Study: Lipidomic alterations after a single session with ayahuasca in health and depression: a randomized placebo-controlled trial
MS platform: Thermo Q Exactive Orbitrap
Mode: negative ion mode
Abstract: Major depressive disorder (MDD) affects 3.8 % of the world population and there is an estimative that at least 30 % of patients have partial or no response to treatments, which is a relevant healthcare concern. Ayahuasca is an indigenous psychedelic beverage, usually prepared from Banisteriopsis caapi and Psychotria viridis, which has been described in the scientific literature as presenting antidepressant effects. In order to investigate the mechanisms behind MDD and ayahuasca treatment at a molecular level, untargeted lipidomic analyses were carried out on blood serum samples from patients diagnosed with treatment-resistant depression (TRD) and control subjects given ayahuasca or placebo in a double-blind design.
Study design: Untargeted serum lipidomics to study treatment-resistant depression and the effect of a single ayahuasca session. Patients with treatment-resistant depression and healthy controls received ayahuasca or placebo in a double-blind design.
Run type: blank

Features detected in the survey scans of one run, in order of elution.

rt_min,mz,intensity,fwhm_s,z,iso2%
9.55,294.1796,1.4e5,11,-,-
9.55,141.0618,1.4e5,13,-,-
9.55,178.0955,1.3e5,21,-,-
9.55,767.2865,1.3e5,12,-,-
9.55,665.5833,1.1e5,12,-,-
9.55,298.2470,1.1e5,12,-,-
9.55,112.0016,1.1e5,8,-,-
9.55,126.9872,9.8e4,9,-,-
9.57,155.1078,1.3e5,17,-,-
9.57,486.3106,1.3e5,11,-,-
9.57,100.9336,1.1e5,9,-,-
9.57,403.1970,1.1e5,4,-,-
9.58,227.1654,1.6e5,55,-,-
9.58,169.0170,1.5e5,24,-,-
9.58,215.1654,1.3e5,5,-,-
9.58,475.2542,1.2e5,4,-,-
9.58,415.1980,1.1e5,6,-,-
9.58,227.0926,9.0e4,7,-,-
9.59,245.9971,1.3e5,22,-,-
9.59,183.0048,1.2e5,6,-,-
9.59,358.9459,1.1e5,15,-,-
9.59,303.1451,8.4e4,6,-,-
9.60,457.9988,1.8e5,52,-,-
9.60,387.3301,1.4e5,16,-,-
9.60,217.0869,1.4e5,4,-,-
9.60,532.9816,1.4e5,3,-,-
9.60,275.1503,1.1e5,7,-,-
9.60,487.2902,8.7e4,6,-,-
9.61,209.9691,1.5e5,42,-,-
9.61,345.1554,1.3e5,27,-,-
9.61,588.3059,1.3e5,7,-,-
9.61,327.2542,1.2e5,26,-,-
9.61,684.5977,1.2e5,17,-,-
9.61,687.3092,1.2e5,8,-,-
9.61,197.9633,1.1e5,6,-,-
9.61,686.5686,1.1e5,5,-,-
9.61,301.2022,1.0e5,9,-,-
9.61,619.3261,9.6e4,9,-,-
9.61,363.2028,9.4e4,8,-,-
9.63,768.3157,1.5e5,6,-,-
9.63,677.2903,1.3e5,7,-,-
9.63,371.1709,1.3e5,11,-,-
9.63,363.0428,1.1e5,6,-,-
9.64,201.0769,1.7e5,36,-,-
9.64,377.0039,1.4e5,6,-,-
9.64,301.0107,1.1e5,10,-,-
9.64,341.1964,1.1e5,18,-,-
9.64,278.0010,1.1e5,9,-,-
9.64,347.1714,1.0e5,10,-,-
9.64,314.9159,9.6e4,10,-,-
9.65,371.2078,1.2e5,6,-,-
9.65,461.2399,1.0e5,11,-,-
9.65,405.2133,9.7e4,12,-,-
9.66,279.9181,2.8e5,5,-,-
9.66,141.0619,9.1e4,4,-,-
9.67,243.1602,1.1e5,31,-,-
9.67,184.0978,8.4e4,7,-,-
9.69,389.1817,1.4e5,25,-,-
9.69,248.0800,1.3e5,9,-,-
9.69,375.1663,1.3e5,14,-,-
9.69,568.3531,1.3e5,17,-,-
9.69,475.2544,1.2e5,13,-,-
9.69,183.0048,8.4e4,6,-,-
9.70,141.0116,2.5e5,19,-,-
9.70,227.1291,1.3e5,22,-,-
9.70,287.9116,1.0e5,6,-,-
9.70,229.1444,1.0e5,9,-,-
9.70,216.9850,8.5e4,12,-,-
9.71,221.9993,1.1e5,9,-,-
9.71,343.1761,8.4e4,10,-,-
9.72,346.8787,1.4e5,4,-,-
9.72,225.1133,1.3e5,21,-,-
9.72,197.9631,1.2e5,6,-,-
9.72,148.9701,1.1e5,15,-,-
9.72,418.9133,1.1e5,12,-,-
9.72,315.1811,9.6e4,4,-,-
9.72,173.0454,8.2e4,5,-,-
9.73,313.9311,3.0e5,47,-,-
9.73,478.9857,8.7e4,7,-,-
9.75,269.0132,1.3e5,22,-,-
9.75,379.2521,1.2e5,17,-,-
9.75,408.8697,9.5e4,5,-,-
9.75,127.0765,9.2e4,11,-,-
9.76,467.2863,1.7e5,4,-,-
9.76,229.1081,1.5e5,20,-,-
9.76,100.9336,1.3e5,7,-,-
9.76,532.9814,1.1e5,5,-,-
9.76,209.9342,1.0e5,9,-,-
9.77,490.8730,1.0e5,12,-,-
9.77,415.1976,1.0e5,13,-,-
9.78,162.0197,1.7e5,17,-,-
9.78,127.0400,1.3e5,23,-,-
9.78,126.9872,1.3e5,12,-,-
9.78,471.2928,1.2e5,3,-,-
9.78,131.0713,1.1e5,9,-,-
9.78,363.2023,1.0e5,5,-,-
9.78,359.2081,8.6e4,6,-,-
9.80,216.9890,1.4e5,21,-,-
9.80,637.3058,1.4e5,20,-,-
9.80,407.2826,9.9e4,13,-,-
9.80,112.0015,9.6e4,10,-,-
9.80,229.0447,9.2e4,17,-,-
9.81,300.2626,1.5e5,27,-,-
9.81,369.3009,1.5e5,7,-,-
9.81,217.0867,1.5e5,7,-,-
9.81,298.2469,1.3e5,17,-,-
9.81,403.1969,1.1e5,12,-,-
9.81,118.0412,1.1e5,7,-,-
9.81,154.0146,1.0e5,11,-,-
9.81,411.3484,8.5e4,7,-,-
9.82,778.5874,1.8e5,9,-,-
9.82,742.2983,1.4e5,4,-,-
9.82,769.3165,1.4e5,6,-,-
9.82,192.1394,1.2e5,18,-,-
9.82,341.2335,1.1e5,7,-,-
9.82,155.1078,1.1e5,9,-,-
9.82,465.4309,1.0e5,16,-,-
9.83,194.9886,1.1e5,15,-,-
9.83,303.1453,1.0e5,4,-,-
9.83,182.9886,9.5e4,9,-,-
9.83,828.2838,8.9e4,5,-,-
9.84,733.5500,2.3e5,21,-,-
9.84,301.1294,1.3e5,8,-,-
9.84,526.3309,1.3e5,15,-,-
9.84,412.9805,9.8e4,12,-,-
9.86,445.2588,1.4e5,7,-,-
9.86,141.0920,1.3e5,19,-,-
9.86,241.1808,1.2e5,32,-,-
9.86,355.9780,1.2e5,7,-,-
9.86,294.1793,8.9e4,7,-,-
9.87,767.2869,1.1e5,6,-,-
9.88,298.1565,1.9e5,54,-,-
9.88,441.0182,1.7e5,46,-,-
9.88,217.0171,1.4e5,14,-,-
9.88,336.9520,1.2e5,17,-,-
9.88,301.0108,1.0e5,6,-,-
9.88,345.2283,8.7e4,4,-,-
9.89,380.0328,3.4e5,84,-,-
9.89,345.1920,1.0e5,4,-,-
9.89,149.0094,9.9e4,4,-,-
9.90,122.0328,1.4e5,7,-,-
9.92,235.9537,2.6e5,72,-,-
9.92,387.2028,1.8e5,52,-,-
9.92,301.0778,1.6e5,16,-,-
9.92,252.9787,1.4e5,22,-,-
9.92,141.0615,1.3e5,16,-,-
9.92,285.2073,1.2e5,14,-,-
9.92,257.0520,1.2e5,7,-,-
9.93,681.3019,1.5e5,24,-,-
9.93,558.3018,1.3e5,7,-,-
9.93,301.9807,1.1e5,4,-,-
9.93,194.9282,1.1e5,5,-,-
9.93,156.0051,1.0e5,6,-,-
9.93,677.2908,9.4e4,8,-,-
9.93,413.2198,9.2e4,7,-,-
9.93,325.2387,8.7e4,5,-,-
9.94,279.9178,2.9e5,7,-,-
9.94,369.3010,1.4e5,11,-,-
9.94,278.0007,1.3e5,12,-,-
9.94,516.9356,1.2e5,7,-,-
9.94,419.2290,1.1e5,5,-,-
9.94,465.0413,9.5e4,8,-,-
9.94,159.1026,8.8e4,7,-,-
9.95,216.9178,1.9e5,39,-,-
9.95,825.3085,1.0e5,7,-,-
9.95,213.1135,9.6e4,14,-,-
9.97,661.5262,1.4e5,15,-,-
9.97,314.9157,1.4e5,17,-,-
9.97,268.9017,1.3e5,7,-,-
9.98,168.0302,1.7e5,15,-,-
9.98,693.2474,1.5e5,7,-,-
9.98,661.3475,1.1e5,4,-,-
9.99,653.5835,2.0e5,14,-,-
9.99,354.0140,1.7e5,17,-,-
9.99,173.0455,1.2e5,14,-,-
9.99,387.3303,1.1e5,12,-,-
9.99,197.0438,9.5e4,7,-,-
10.00,503.2863,1.2e5,10,-,-
10.00,445.2439,1.2e5,23,-,-
10.01,467.2863,2.0e5,12,-,-
10.01,389.1818,1.3e5,7,-,-
10.01,197.9632,1.2e5,9,-,-
10.01,187.1339,9.3e4,4,-,-
10.03,229.1080,1.3e5,9,-,-
10.03,336.9520,1.3e5,6,-,-
10.04,172.1424,2.2e5,28,-,-
10.04,301.1658,1.6e5,12,-,-
10.04,461.2400,1.3e5,14,-,-
10.04,465.2638,1.2e5,5,-,-
10.05,174.9924,1.3e5,10,-,-
10.06,473.2787,1.7e5,12,-,-
10.06,203.9827,1.5e5,12,-,-
10.06,200.1738,1.3e5,13,-,-
10.06,403.1971,1.3e5,11,-,-
10.06,269.0131,1.2e5,7,-,-
10.06,465.5741,1.2e5,9,-,-
10.06,216.0043,1.1e5,6,-,-
10.07,777.6165,1.9e5,11,-,-
10.07,766.3424,1.7e5,5,-,-
10.07,141.0243,1.2e5,18,-,-
